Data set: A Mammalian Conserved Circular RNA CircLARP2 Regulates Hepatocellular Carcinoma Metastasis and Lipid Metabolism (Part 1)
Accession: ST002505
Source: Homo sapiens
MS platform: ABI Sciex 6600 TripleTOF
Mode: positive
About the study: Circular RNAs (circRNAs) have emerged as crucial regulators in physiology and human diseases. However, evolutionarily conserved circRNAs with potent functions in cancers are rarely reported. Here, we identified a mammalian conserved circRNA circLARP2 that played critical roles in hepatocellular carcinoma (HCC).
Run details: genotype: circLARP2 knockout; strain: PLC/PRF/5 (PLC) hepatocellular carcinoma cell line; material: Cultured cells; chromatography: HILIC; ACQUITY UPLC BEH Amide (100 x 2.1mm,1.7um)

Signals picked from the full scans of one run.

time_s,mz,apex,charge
691,390.2759,1.3e7,1
691,617.5490,1.3e7,1
691,392.2917,1.0e7,1
691,790.5721,9.1e6,1
691,637.5546,7.3e6,1
691,361.2729,7.2e6,-
691,308.2940,4.5e6,-
691,1504.1049,4.3e6,1
691,808.5816,3.2e6,-
691,294.3151,3.1e6,-
691,338.3411,2.1e6,-
691,466.3285,2.0e6,-
692,890.6612,1.9e7,1
692,782.5673,8.4e6,1
692,751.5482,8.1e6,-
692,1540.1659,5.1e6,-
692,484.2816,3.4e6,-
692,387.2885,2.7e6,-
692,767.5759,2.6e6,-
692,311.2571,2.0e6,-
692,641.5491,1.9e6,-
693,678.5425,4.5e6,1
693,741.5615,3.9e6,-
693,803.6628,2.1e6,-
694,1464.1389,3.2e6,1
694,1490.1515,1.4e7,1
694,1541.1694,4.3e6,1
694,1508.1989,3.0e6,1
694,1566.1831,2.7e6,1
694,537.5234,2.1e6,-
694,655.5621,1.8e6,-
695,1516.1663,1.2e7,-
695,1534.2146,9.4e6,1
695,784.5809,9.3e6,-
695,1522.2124,6.4e6,1
695,1518.1735,5.9e6,-
695,750.5386,5.6e6,-
695,852.6434,5.5e6,1
695,926.6903,3.1e6,-
695,1454.9074,2.8e6,1
